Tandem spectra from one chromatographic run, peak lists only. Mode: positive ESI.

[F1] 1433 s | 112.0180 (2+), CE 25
# dominant [over 70%]
97.0094 / 98.0071 / 108.5176 / 109.5152 / 115.9639
# major [30 to 70%]
88.5032 / 99.5121 / 100.0112 / 100.5100 / 117.9595 / 133.9746 / 135.9696 / 202.0777
# minor [10 to 30%]
66.4366 / 72.9594 / 73.5473 / 78.0878 / 94.7141 / 98.2547 / 99.5558 / 106.0149 / 107.0124 / 116.5751 / 116.9719 / 128.1640 / 128.6933 / 135.2742 / 136.8033 / 138.9795 / 156.9907 / 158.9856 / 173.5412 / 173.5488 / 190.1662 / 215.1318 / 217.7719

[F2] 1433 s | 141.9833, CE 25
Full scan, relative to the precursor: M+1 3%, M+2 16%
# dominant [over 70%]
100.1119 / 118.9674
# major [30 to 70%]
55.0543 / 59.9304 / 83.0494 / 83.0855 / 100.0757 / 101.0594
# minor [10 to 30%]
119.1154

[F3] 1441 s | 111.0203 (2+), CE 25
# dominant [over 70%]
87.0040 / 88.0042 / 113.9637
# major [30 to 70%]
69.0448 / 77.9988 / 97.0095 / 99.5121 / 115.9639 / 131.9741
# minor [10 to 30%]
88.5031 / 89.5067 / 98.5120 / 116.9719 / 133.9747 / 173.5462 / 202.0777
# trace [up to 10%]
56.3886 / 66.6708 / 75.9036 / 77.1236 / 86.5058 / 93.3297 / 94.3842 / 95.2743 / 100.0110 / 105.5772 / 111.0201 / 117.3693 / 122.0941 / 131.9792 / 138.3930 / 147.9841

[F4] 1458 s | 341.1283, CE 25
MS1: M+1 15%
# dominant [over 70%]
202.0777 / 301.1414
# major [30 to 70%]
71.6795 / 173.5486
# minor [10 to 30%]
62.7189 / 69.7050 / 81.3115 / 125.3774 / 157.3417 / 174.2951 / 326.6411

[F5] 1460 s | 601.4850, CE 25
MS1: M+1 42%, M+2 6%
# dominant [over 70%]
601.4852
# major [30 to 70%]
229.0014
# minor [10 to 30%]
213.0065 / 214.9860
# trace [up to 10%]
150.9445 / 197.0115 / 198.9913 / 202.0777 / 214.0054 / 247.0123 / 267.0896 / 281.1057 / 282.1053 / 283.0846 / 284.1561 / 297.1007 / 313.1542 / 375.3921 / 450.9594 / 554.9346

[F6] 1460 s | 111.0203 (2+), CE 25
# dominant [over 70%]
98.5119
# major [30 to 70%]
69.0448 / 87.0041 / 96.0092 / 97.0095 / 108.5175 / 111.0201 / 113.9636 / 131.9741
# minor [10 to 30%]
88.0044 / 99.5122 / 106.0147 / 115.9640 / 133.9748 / 154.9901 / 202.0777
# trace [up to 10%]
63.0164 / 88.5031 / 90.9476 / 91.5004 / 93.5255 / 100.0110 / 116.9717 / 128.9131 / 138.7181 / 156.9904 / 173.5442 / 174.5067 / 177.8333

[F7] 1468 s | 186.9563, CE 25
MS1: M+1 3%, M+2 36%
# dominant [over 70%]
73.0765 / 128.1572 / 130.1587

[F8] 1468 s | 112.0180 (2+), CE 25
# dominant [over 70%]
88.0042 / 88.5032
# major [30 to 70%]
89.0020 / 97.0094 / 98.0073 / 99.5122 / 115.9639 / 117.9595 / 202.0777
# minor [10 to 30%]
54.8417 / 66.6758 / 90.5070 / 100.5097 / 105.5658 / 116.9617 / 116.9718 / 131.4936 / 133.9745 / 142.6368 / 147.9094 / 149.4119 / 150.9277 / 150.9341 / 150.9405 / 223.5412

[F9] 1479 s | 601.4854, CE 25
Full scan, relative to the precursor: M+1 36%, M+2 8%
# dominant [over 70%]
601.4871
# major [30 to 70%]
214.9859 / 229.0014
# minor [10 to 30%]
150.9324 / 202.0777 / 213.0065 / 281.1071
# trace [up to 10%]
90.8601 / 150.9254 / 150.9392 / 197.0118 / 198.9912 / 211.9910 / 230.0009 / 230.9988 / 267.0890 / 299.0802 / 300.8233 / 350.1876 / 352.2807 / 535.1152 / 564.2955

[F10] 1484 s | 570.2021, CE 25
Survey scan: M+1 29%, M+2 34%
# dominant [over 70%]
529.1776
# minor [10 to 30%]
202.0777 / 364.2906 / 413.1981 / 431.2095 / 449.2187 / 508.8713 / 511.1617 / 530.1799 / 547.1900
# trace [up to 10%]
96.9774 / 131.0247 / 150.9328 / 155.1433 / 212.9852 / 225.2067 / 429.1920 / 487.4507 / 534.3403 / 547.4401

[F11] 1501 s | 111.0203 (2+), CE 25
# dominant [over 70%]
69.0448 / 87.0041 / 98.5120 / 113.9636
# major [30 to 70%]
97.0095 / 108.5175 / 115.9640 / 131.9741 / 173.5474
# minor [10 to 30%]
54.4226 / 57.1213 / 60.9673 / 72.9370 / 77.5067 / 82.4113 / 86.7553 / 88.5036 / 89.5068 / 96.0094 / 99.5122 / 99.5538 / 100.0113 / 102.7286 / 106.0151 / 108.5778 / 111.0202 / 133.9746 / 154.9901 / 156.9904 / 173.5391 / 202.0777

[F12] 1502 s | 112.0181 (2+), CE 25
# dominant [over 70%]
88.0042 / 89.0019
# major [30 to 70%]
88.5030 / 99.5121 / 100.5099 / 115.9640 / 117.9591 / 202.0777
# minor [10 to 30%]
53.2281 / 53.4011 / 56.1432 / 56.4053 / 78.1421 / 80.2329 / 86.7206 / 97.0095 / 104.2607 / 117.9331 / 150.9178 / 150.9280 / 150.9403 / 197.2340 / 199.8780

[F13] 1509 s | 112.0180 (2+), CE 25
# dominant [over 70%]
97.0094 / 108.5175
# major [30 to 70%]
88.5033 / 98.0072 / 100.0111 / 106.0148 / 109.5154 / 115.9641 / 117.9593 / 202.0777
# minor [10 to 30%]
89.0484 / 89.3589 / 99.1507 / 100.5099 / 112.0181 / 161.2499 / 164.7417 / 173.5422 / 183.9433 / 222.1254

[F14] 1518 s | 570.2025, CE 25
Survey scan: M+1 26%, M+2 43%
# dominant [over 70%]
529.1769
# major [30 to 70%]
431.2094
# minor [10 to 30%]
150.9302 / 150.9365 / 202.0777 / 413.2003 / 530.1782 / 547.1857
# trace [up to 10%]
146.8659 / 172.9558 / 414.2028 / 449.2221 / 482.3396

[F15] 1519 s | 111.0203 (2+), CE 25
# dominant [over 70%]
69.0448 / 98.5120
# major [30 to 70%]
87.0041 / 96.0093 / 97.0096 / 99.5122 / 108.5175 / 111.0203 / 113.9636 / 115.9640 / 131.9742
# minor [10 to 30%]
88.0044 / 88.5034 / 100.0111 / 106.0149 / 120.0256 / 133.9746 / 138.9803 / 154.9903 / 156.9906 / 173.5451 / 202.0777
# trace [up to 10%]
54.5760 / 55.6144 / 59.2251 / 61.5596 / 62.0280 / 62.8132 / 74.3457 / 74.9992 / 99.0132 / 106.5063 / 113.0034 / 116.9718 / 133.8050 / 178.9417

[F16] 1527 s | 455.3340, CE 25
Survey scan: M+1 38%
# dominant [over 70%]
455.3344
# minor [10 to 30%]
115.0366
# trace [up to 10%]
130.0584 / 167.0722 / 202.0777 / 278.9833 / 288.2595

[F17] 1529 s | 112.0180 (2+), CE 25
# dominant [over 70%]
88.0042 / 89.0020 / 99.5121
# major [30 to 70%]
88.5031 / 100.5098 / 115.9641 / 150.9356 / 202.0777
# minor [10 to 30%]
63.8778 / 67.6094 / 76.5973 / 80.2869 / 88.5060 / 89.2470 / 97.0093 / 98.0071 / 108.5177 / 116.9616 / 117.9591 / 135.9699 / 173.6366 / 178.7202 / 189.5538 / 195.9410

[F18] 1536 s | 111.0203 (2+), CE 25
# dominant [over 70%]
69.0448 / 98.5120 / 108.5175
# major [30 to 70%]
87.0041 / 97.0096 / 111.0202 / 113.9636 / 115.9640 / 131.9742
# minor [10 to 30%]
67.1426 / 77.9987 / 88.5033 / 96.0094 / 99.0132 / 99.5124 / 100.0111 / 106.0148 / 133.9750 / 154.9904 / 156.9906 / 158.7175 / 173.5481 / 202.0777
# trace [up to 10%]
67.6120 / 91.8944 / 108.3600 / 108.3643 / 121.2911 / 124.5893 / 126.5573 / 134.8722 / 146.6119 / 182.9216 / 187.7681 / 189.9717 / 201.7294

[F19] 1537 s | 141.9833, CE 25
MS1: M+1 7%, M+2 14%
# dominant [over 70%]
100.0757 / 100.1121 / 101.0596 / 118.9672
# major [30 to 70%]
55.0543 / 57.0606 / 58.0837 / 60.0445 / 80.9735 / 83.0855 / 115.8603

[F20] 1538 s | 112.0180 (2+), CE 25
# dominant [over 70%]
88.0043
# major [30 to 70%]
88.5032 / 89.0020 / 99.5121 / 100.5101 / 115.9640
# minor [10 to 30%]
53.7061 / 54.6743 / 55.1445 / 68.3856 / 82.9856 / 85.7046 / 89.0049 / 92.5727 / 93.9678 / 97.0094 / 116.9621 / 117.9595 / 133.9747 / 143.1022 / 150.9167 / 150.9354 / 202.0777
# trace [up to 10%]
56.0222 / 57.6211 / 70.4827

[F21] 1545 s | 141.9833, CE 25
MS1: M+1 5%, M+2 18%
# dominant [over 70%]
100.1120
# major [30 to 70%]
55.0543 / 83.0856 / 101.0598 / 118.9675 / 141.9833
# minor [10 to 30%]
65.8882 / 124.9627

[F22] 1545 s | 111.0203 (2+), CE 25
# dominant [over 70%]
69.0448
# major [30 to 70%]
87.0041 / 96.0093 / 97.0095 / 98.5120 / 99.5121 / 108.5175 / 111.0202 / 113.9635 / 115.9639 / 131.9743
# minor [10 to 30%]
88.5031 / 100.0111 / 106.0151 / 116.9720 / 133.9748 / 154.9905 / 156.9905 / 202.0777
# trace [up to 10%]
54.0768 / 57.9348 / 61.4637 / 88.0042 / 90.2654 / 99.7783 / 131.3779 / 131.5335 / 138.9805 / 147.8141 / 150.7801 / 199.7225 / 200.2589

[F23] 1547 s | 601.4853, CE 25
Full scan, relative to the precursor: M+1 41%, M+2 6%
# dominant [over 70%]
601.4855
# major [30 to 70%]
229.0014
# minor [10 to 30%]
213.0066 / 214.9859 / 247.0122
# trace [up to 10%]
97.0106 / 129.1350 / 131.1634 / 136.8859 / 142.9783 / 193.1021 / 197.0116 / 198.9914 / 202.0777 / 215.9858 / 222.0064 / 230.0009 / 232.9967 / 233.9952 / 236.0221 / 238.0022 / 252.0173 / 267.0899 / 281.1056 / 283.0850 / 297.1007 / 299.0799 / 357.0511 / 435.2769

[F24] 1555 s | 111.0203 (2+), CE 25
# dominant [over 70%]
69.0448 / 97.0095
# major [30 to 70%]
87.0041 / 96.0093 / 98.5120 / 108.5174 / 111.0202 / 113.9637 / 131.9741 / 173.5458
# minor [10 to 30%]
59.8051 / 88.5032 / 90.5068 / 99.5122 / 100.0111 / 106.0148 / 114.6083 / 115.9639 / 124.2705 / 133.9747 / 154.9900 / 202.0777 / 213.5880
# trace [up to 10%]
60.4924 / 64.2542 / 66.6998 / 70.0483 / 70.1198 / 89.1499 / 133.1355 / 148.9121 / 186.7192 / 221.9637

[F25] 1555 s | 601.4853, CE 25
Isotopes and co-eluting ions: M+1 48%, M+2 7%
# dominant [over 70%]
229.0014
# major [30 to 70%]
213.0066 / 214.9859
# minor [10 to 30%]
197.0117 / 198.9913 / 230.0013 / 267.0901 / 281.1058 / 283.0852 / 297.1002 / 299.0796
# trace [up to 10%]
202.0777 / 210.9903 / 214.0060 / 216.9436 / 230.9810 / 232.9965 / 247.0122 / 252.0176 / 262.8222 / 282.1060 / 424.5207 / 435.2773 / 601.4834

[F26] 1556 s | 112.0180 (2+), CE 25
# dominant [over 70%]
88.0043
# major [30 to 70%]
88.5031 / 89.0020 / 99.5121 / 115.9639 / 202.0777
# minor [10 to 30%]
55.1077 / 55.1092 / 56.3909 / 62.3548 / 62.6830 / 64.1508 / 73.1935 / 77.6690 / 88.5059 / 97.0094 / 98.0072 / 100.0108 / 100.5099 / 106.0744 / 110.1373 / 116.9617 / 117.9591 / 121.5035 / 150.9330 / 150.9395 / 150.9524 / 173.5469 / 178.2615 / 197.8719 / 204.1973

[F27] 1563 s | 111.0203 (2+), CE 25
# dominant [over 70%]
69.0448 / 97.0094 / 98.5120
# major [30 to 70%]
87.0040 / 96.0093 / 99.5121 / 108.5176 / 111.0201 / 113.9635 / 115.9640 / 131.9742
# minor [10 to 30%]
66.7057 / 88.5032 / 99.0119 / 100.0112 / 106.0150 / 116.9715 / 133.9743 / 138.8163 / 154.9900 / 156.9909 / 173.5400 / 173.5489 / 202.0777
# trace [up to 10%]
53.8003 / 53.8900 / 55.3565 / 93.1577 / 97.9885 / 118.9495 / 123.6911 / 126.2857

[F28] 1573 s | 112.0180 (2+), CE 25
# dominant [over 70%]
97.0095 / 98.0072 / 108.5175
# major [30 to 70%]
88.5032 / 100.0110 / 100.5100 / 109.5151 / 115.9641 / 173.5472 / 202.0777
# minor [10 to 30%]
59.6689 / 60.8158 / 71.8572 / 75.9051 / 106.0150 / 124.4072 / 133.9748 / 135.9697 / 156.9910 / 157.9878

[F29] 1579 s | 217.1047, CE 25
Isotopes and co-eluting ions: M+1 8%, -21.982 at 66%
# dominant [over 70%]
217.1047
# minor [10 to 30%]
202.0777
# trace [up to 10%]
58.9036 / 153.9368 / 156.9727

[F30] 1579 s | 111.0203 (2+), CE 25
# dominant [over 70%]
69.0448
# major [30 to 70%]
87.0041 / 97.0095 / 98.5119 / 108.5175 / 111.0202 / 113.9637 / 115.9641 / 131.9742
# minor [10 to 30%]
88.5034 / 96.0095 / 99.5121 / 100.0111 / 106.0149 / 120.0258 / 133.9746 / 154.9903 / 156.9907 / 173.5425 / 202.0777
# trace [up to 10%]
54.2965 / 56.8703 / 62.1592 / 74.4727 / 88.0043 / 101.1222 / 116.9722 / 118.1698 / 123.1059 / 152.5198 / 173.5505 / 190.2957 / 215.7019 / 221.4982

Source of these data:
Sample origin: Homo sapiens
Instrument: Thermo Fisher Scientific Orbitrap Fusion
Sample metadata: clinical group: maternal vitamin D deficient (25-D <20 ng/mL); material: infant stool; extract: methanol; chromatography: Reversed phase; Phenomenex Luna C18 (100 mm x 1 mm, 3-micron, 100 angstrom Pore); sample source: Infant Stool MS Ionization; vitamin d status: Low
Project: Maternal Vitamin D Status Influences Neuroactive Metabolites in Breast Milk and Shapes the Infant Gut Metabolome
